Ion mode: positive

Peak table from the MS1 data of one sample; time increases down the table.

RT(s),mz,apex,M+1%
86,276.001,1.0e1,-
87,110.014,3.0e0,-
87,118.093,5.3e0,-
87,115.965,4.1e0,-
88,447.986,6.8e0,-
90,247.133,2.8e1,-
90,147.032,2.6e1,-
90,391.978,1.7e1,30
90,112.014,7.1e0,-
90,229.159,3.2e1,-
90,127.038,5.1e0,-
91,335.949,2.5e1,-
91,419.967,7.1e0,-
91,188.092,4.1e0,-
91,128.951,1.6e1,-
91,104.111,1.3e1,-
93,158.002,7.5e0,-
93,111.974,3.0e0,-
94,104.109,1.4e1,-
94,157.958,3.0e0,-
95,256.133,2.0e1,-
95,277.032,1.2e1,-
95,301.978,4.1e0,-
96,128.954,2.9e1,-
96,185.007,1.7e1,-
96,135.946,6.0e0,-
96,249.047,5.1e0,-
98,256.967,1.6e1,-
98,193.930,6.1e0,-
98,112.970,3.0e0,-
98,290.578,4.1e0,-
98,179.068,4.1e0,-
99,130.970,2.6e1,-
99,322.596,1.6e1,-
99,156.970,6.9e0,-
99,292.122,6.5e0,-
99,160.110,3.0e0,-
99,261.085,6.1e0,-
99,195.921,4.8e0,-
99,133.056,3.0e0,-
99,131.978,3.0e0,-
100,113.965,3.0e1,-
100,128.959,2.2e1,-
100,100.508,3.0e0,-
100,137.973,3.0e0,-
100,127.037,1.6e1,-
100,106.052,3.0e0,-
101,128.953,3.0e1,-
101,102.061,5.1e0,-
102,224.091,4.1e0,-
102,231.964,2.0e0,-
103,107.955,5.1e0,-
103,201.963,5.1e0,-
104,139.971,8.5e0,-
104,115.040,5.1e0,-
104,130.008,4.1e0,-
104,215.941,2.0e0,-
104,186.958,1.6e1,-
106,540.130,4.1e0,-
106,322.591,2.5e1,-
107,130.054,3.2e1,-
108,130.051,3.2e1,-
108,186.956,1.6e1,-
108,157.024,6.1e0,-
108,128.034,4.1e0,-
108,643.184,2.9e1,-
109,643.177,3.6e1,-
109,185.009,1.7e1,-
109,131.979,3.0e0,-
110,114.971,9.1e0,-
110,188.100,4.1e0,-
110,153.073,4.1e0,-
111,129.019,4.1e0,-
112,229.158,3.5e1,-
112,123.043,3.4e1,-
112,750.015,3.0e0,-
112,538.143,1.9e1,-
112,148.057,9.1e0,-
112,381.090,7.0e0,-
112,100.507,4.1e0,-
113,115.966,6.1e0,-
113,152.062,2.0e1,-
113,199.946,1.0e1,-
113,275.012,7.1e0,-
114,241.159,3.1e1,-
114,102.035,6.1e0,-
114,202.964,5.1e0,-
115,114.978,5.6e0,-
115,299.065,5.1e0,-
115,242.194,5.1e0,-
115,130.971,3.0e1,-
115,142.053,1.9e1,-
115,189.131,1.8e1,-
115,535.221,5.1e0,-
116,128.954,2.6e1,-
116,205.035,9.7e0,-
118,114.971,8.1e0,-
118,112.961,6.1e0,-
118,133.067,2.0e0,-
119,241.159,2.3e1,-
119,104.109,3.0e0,-
120,237.091,4.1e0,-
121,145.929,1.2e1,-
122,272.904,2.0e0,-
123,202.962,7.1e0,-
124,128.957,2.5e1,-
124,158.002,8.1e0,-
124,128.035,3.0e0,-
125,116.082,3.3e0,-
125,102.087,4.1e0,-
127,102.102,6.1e0,-
127,140.997,6.1e0,-
127,115.966,7.1e0,-
127,187.953,3.0e0,-
129,130.968,3.6e1,-
130,136.063,6.1e0,-
130,163.947,4.1e0,-
131,143.043,4.1e0,-
132,236.943,6.1e0,-
132,126.961,6.1e0,-
133,139.020,5.1e0,-
133,145.935,1.2e1,-
133,139.997,4.1e0,-
134,130.050,4.1e0,-
134,115.961,3.7e0,-
134,111.020,1.5e1,-
134,112.959,9.3e0,-
135,100.512,4.1e0,-
135,141.965,3.6e1,-
135,151.103,7.8e0,-
136,104.105,4.1e0,-
137,186.959,2.6e1,-
137,130.062,3.0e0,-
137,158.005,1.5e1,-
137,111.978,6.4e0,-
139,538.137,2.8e1,-
139,117.963,4.1e0,-
140,189.128,3.2e1,-
140,113.039,3.0e0,-
141,139.026,9.7e0,-
141,111.973,5.6e0,-
141,182.971,5.1e0,-
141,111.024,1.5e1,-
141,283.131,1.3e1,-
142,215.150,1.2e1,-
143,120.084,9.5e0,-
143,236.954,5.1e0,-
143,149.021,4.1e0,-
143,131.981,3.0e0,-
144,130.005,6.1e0,-
144,110.015,5.2e0,-
144,275.891,4.1e0,-
145,112.020,5.2e0,-
145,111.021,1.3e1,-
146,145.935,1.2e1,-
146,157.046,5.1e0,-
147,102.095,5.1e0,-
147,151.049,7.1e0,-
148,112.963,9.4e0,-
148,186.959,2.9e1,-
148,159.961,7.1e0,-
149,117.939,9.1e0,-
150,128.954,3.4e1,-
150,111.019,1.5e1,-
151,115.961,8.6e0,-
151,307.089,4.1e0,-
151,102.090,4.1e0,-
151,171.034,8.1e0,-
151,112.017,8.1e0,-
153,145.927,8.1e0,-
153,149.063,2.4e1,-
153,103.057,2.1e1,-
154,275.901,6.1e0,-
155,111.022,1.8e1,-
155,100.511,5.1e0,-
157,141.963,3.5e1,-
157,112.020,7.1e0,-
157,149.954,4.1e0,-
157,186.960,2.4e1,-
157,114.079,2.0e0,-
158,171.999,9.1e0,-
158,206.048,9.1e0,-
159,114.977,9.1e0,-
160,130.014,5.4e0,-
161,128.953,3.4e1,-
161,128.956,3.6e1,-
162,141.963,3.3e1,-
162,158.004,1.3e1,-
163,112.014,9.1e0,-
163,281.039,2.0e0,-
164,100.513,7.1e0,-
165,145.931,1.4e1,-
165,279.140,1.4e1,-
165,158.084,1.2e1,-
166,115.967,1.3e1,-
166,112.080,7.1e0,-
166,102.020,5.1e0,-
166,275.879,2.0e0,-
167,186.960,2.4e1,-
167,139.019,3.9e0,-
